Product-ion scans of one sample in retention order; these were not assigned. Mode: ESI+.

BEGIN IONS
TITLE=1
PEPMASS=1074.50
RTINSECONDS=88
203.0525 100
782.4424 89
1070.4232 86
780.4490 79
1064.3914 76
383.1170 70
1056.3827 68
1062.4142 62
802.5085 55
784.4451 55
1066.4109 55
1068.4178 54
1072.4376 53
790.4686 47
END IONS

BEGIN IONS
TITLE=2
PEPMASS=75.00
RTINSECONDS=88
59.0601 100
61.0398 48
58.0646 35
60.0631 11
58.8797 6
60.0450 4
56.0489 3
60.4148 1
62.0411 1
53.9958 1
53.0379 1
72.0813 1
END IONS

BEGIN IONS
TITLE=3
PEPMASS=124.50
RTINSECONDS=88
118.0851 100
58.0645 95
59.0713 58
104.1056 25
80.9468 20
119.0878 17
60.0796 17
84.0440 15
61.0390 13
83.0204 12
83.0605 11
56.0495 9
96.0768 6
90.9750 6
END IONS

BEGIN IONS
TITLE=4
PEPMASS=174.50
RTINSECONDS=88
118.0857 100
162.1124 77
80.9468 32
70.0647 29
103.0377 29
85.0276 27
84.0798 24
60.0796 21
130.0881 18
143.1176 14
59.0699 13
58.0649 12
163.1163 11
102.0901 11
END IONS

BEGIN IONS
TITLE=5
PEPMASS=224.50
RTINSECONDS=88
203.0531 100
80.9480 49
204.0581 32
90.9775 23
82.9452 20
191.0422 16
205.0596 12
104.9938 11
96.9216 8
158.9659 8
61.0397 5
205.1620 5
210.1214 5
134.0193 4
END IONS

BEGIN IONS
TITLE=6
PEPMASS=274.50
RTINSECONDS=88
203.0524 100
80.9474 93
82.9445 34
104.9924 22
204.0566 20
225.0356 17
165.0143 17
149.0229 17
90.9772 14
135.0034 12
216.9231 12
221.0206 11
96.9218 10
191.0412 10
END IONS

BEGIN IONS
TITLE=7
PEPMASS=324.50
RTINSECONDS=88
203.0530 100
80.9478 58
216.9229 30
191.0413 25
82.9451 23
206.8939 14
204.0564 12
218.9191 12
90.9773 11
138.9057 11
198.8622 10
208.8909 10
96.9221 10
196.8648 9
END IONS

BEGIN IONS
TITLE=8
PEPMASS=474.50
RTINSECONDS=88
216.9227 100
256.8218 54
191.0412 48
198.8620 42
80.9472 41
196.8657 39
254.8242 39
218.9204 36
203.0532 36
314.7798 35
206.8939 34
226.9519 30
258.8185 26
312.7822 25
END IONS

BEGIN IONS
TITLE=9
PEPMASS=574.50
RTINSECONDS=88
216.9237 100
256.8228 97
203.0532 61
191.0413 58
258.8204 54
254.8256 52
196.8661 49
206.8951 49
198.8634 49
372.7397 43
374.7365 38
382.7689 38
392.7980 37
266.8522 33
END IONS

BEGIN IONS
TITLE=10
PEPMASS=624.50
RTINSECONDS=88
256.8219 100
216.9234 86
254.8238 80
203.0535 72
191.0409 59
258.8186 50
432.6925 48
430.6991 45
206.8945 41
196.8649 41
198.8633 39
372.7396 36
226.9521 33
434.6887 32
END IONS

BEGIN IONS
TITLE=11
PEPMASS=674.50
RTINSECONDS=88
216.9239 100
203.0541 95
191.0412 82
256.8218 82
490.6533 69
488.6565 68
254.8247 62
226.9518 51
372.7383 49
392.7966 47
258.8188 46
498.6888 45
402.8239 44
218.9212 43
END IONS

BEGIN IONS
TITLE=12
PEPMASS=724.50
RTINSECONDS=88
203.0530 100
216.9237 52
191.0426 35
548.6119 32
226.9523 27
256.8223 25
383.1155 25
219.0268 23
566.6718 21
550.6066 20
254.8242 20
392.7948 20
382.7703 19
528.7754 19
END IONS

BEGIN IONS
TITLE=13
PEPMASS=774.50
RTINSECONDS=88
203.0527 100
383.1161 42
606.5713 40
548.6125 38
430.6986 38
608.5684 36
216.9240 35
664.5254 35
490.6534 33
488.6535 31
604.5703 31
432.6947 30
546.6149 29
666.5270 29
END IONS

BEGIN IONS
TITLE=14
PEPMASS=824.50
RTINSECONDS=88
203.0534 100
664.5303 56
782.4493 53
780.4426 47
784.4484 43
216.9238 42
804.4590 42
810.5321 39
820.5567 38
802.4886 38
806.4737 36
800.4712 36
662.5328 35
666.5275 35
END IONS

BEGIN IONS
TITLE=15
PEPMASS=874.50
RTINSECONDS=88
782.4457 100
203.0517 90
780.4424 88
798.4377 68
800.4279 58
784.4431 57
794.4448 51
778.4503 51
808.4974 49
796.4256 48
216.9225 47
810.5204 45
790.4769 43
191.0407 43
END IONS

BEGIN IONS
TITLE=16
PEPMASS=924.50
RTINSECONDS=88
203.0535 100
784.4400 62
782.4417 61
796.4348 52
383.1190 51
792.4712 50
800.4196 46
798.4202 46
786.4365 45
794.4490 44
908.5924 39
902.5450 39
912.5781 39
790.4792 38
END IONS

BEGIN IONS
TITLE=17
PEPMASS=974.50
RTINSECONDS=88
203.0543 100
782.4487 97
784.4413 97
780.4523 94
798.4249 84
800.4524 80
383.1190 71
786.4489 60
796.4351 58
778.4554 58
794.4500 57
788.4493 56
792.4764 52
790.4727 51
END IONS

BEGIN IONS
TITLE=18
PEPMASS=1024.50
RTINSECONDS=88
782.4432 100
780.4504 87
784.4442 86
778.4446 54
1004.4622 51
798.4211 50
796.4294 50
786.4495 49
203.0528 48
1006.4707 43
1016.4782 40
1012.4990 39
794.4485 39
1024.5007 36
END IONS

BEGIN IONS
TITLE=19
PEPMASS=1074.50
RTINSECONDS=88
782.4363 100
1068.4130 95
1064.4042 93
1072.4423 91
1070.3969 91
1052.3951 86
203.0513 83
1066.4127 82
780.4398 68
1054.3927 68
784.4385 64
800.4974 57
1056.3939 56
1062.3958 54
END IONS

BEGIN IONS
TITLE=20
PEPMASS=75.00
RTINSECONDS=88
59.0609 100
58.0648 62
61.0396 55
60.0628 12
60.0454 3
58.8787 3
56.0498 3
62.0423 2
53.0032 2
55.0544 1
END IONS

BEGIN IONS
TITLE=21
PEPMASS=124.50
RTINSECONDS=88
118.0858 100
58.0648 96
59.0715 56
80.9467 20
104.1053 18
84.0439 16
119.0886 16
60.0797 14
83.0602 13
61.0396 12
83.0207 11
56.0497 10
96.0773 6
84.0801 6
END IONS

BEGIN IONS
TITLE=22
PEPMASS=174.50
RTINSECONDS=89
118.0872 100
162.1133 67
103.0398 29
70.0657 26
80.9480 25
85.0291 21
84.0817 21
60.0813 20
130.0889 17
143.1201 16
59.0700 15
163.1173 14
58.0657 11
119.0904 8
END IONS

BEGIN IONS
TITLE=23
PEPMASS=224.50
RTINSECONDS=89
203.0512 100
80.9470 48
204.0566 31
90.9762 22
82.9440 17
191.0392 13
205.0577 12
104.9915 8
96.9211 7
158.9643 7
61.0397 5
210.1192 4
164.0286 4
177.0585 3
END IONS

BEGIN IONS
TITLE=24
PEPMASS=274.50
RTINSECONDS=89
203.0527 100
80.9474 93
82.9446 31
204.0580 26
225.0353 24
104.9924 24
149.0235 21
165.0141 19
216.9237 15
90.9766 15
135.0045 14
206.8947 13
191.0407 10
221.0176 10
END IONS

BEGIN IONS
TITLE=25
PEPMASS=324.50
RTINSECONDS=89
203.0508 100
80.9458 47
191.0394 24
216.9212 24
82.9432 19
90.9752 12
138.9044 11
206.8924 11
204.0552 10
218.9186 9
198.8618 8
172.9778 7
164.0289 7
158.9620 7
END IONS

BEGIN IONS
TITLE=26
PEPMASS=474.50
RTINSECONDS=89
216.9223 100
256.8204 63
191.0402 55
198.8614 50
196.8648 48
314.7791 47
254.8221 45
80.9471 42
206.8938 39
218.9199 35
258.8169 34
226.9519 33
203.0522 31
208.8909 27
END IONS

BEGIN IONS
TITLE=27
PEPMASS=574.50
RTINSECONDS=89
216.9225 100
256.8222 92
254.8250 64
191.0411 63
198.8631 46
206.8941 44
258.8192 41
196.8660 39
372.7394 38
203.0540 35
374.7383 33
264.8538 31
382.7665 30
218.9204 30
END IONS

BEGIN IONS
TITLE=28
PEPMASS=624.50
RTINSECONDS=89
256.8208 100
203.0529 94
216.9219 87
191.0410 79
254.8235 79
430.6957 54
258.8177 50
432.6925 45
198.8625 45
196.8656 43
206.8937 41
226.9506 37
382.7673 36
374.7325 31
END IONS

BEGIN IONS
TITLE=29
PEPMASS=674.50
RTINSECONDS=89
216.9216 100
191.0394 96
256.8195 94
203.0524 87
490.6521 73
254.8233 69
488.6526 55
372.7368 48
226.9506 46
258.8172 45
374.7349 41
432.6889 39
280.0927 39
498.6800 36
END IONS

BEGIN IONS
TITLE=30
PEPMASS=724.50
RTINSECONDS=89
203.0527 100
216.9219 58
191.0393 44
256.8191 31
226.9505 28
548.6091 28
430.6954 26
383.1154 26
254.8219 24
372.7369 24
392.7971 23
280.0917 21
219.0801 20
219.0293 20
END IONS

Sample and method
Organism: Homo sapiens
Instrument: TripleTOF 5600+
Clinical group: NASH without carcinoma
Method: SWATH positive mode
Material: serum
Study: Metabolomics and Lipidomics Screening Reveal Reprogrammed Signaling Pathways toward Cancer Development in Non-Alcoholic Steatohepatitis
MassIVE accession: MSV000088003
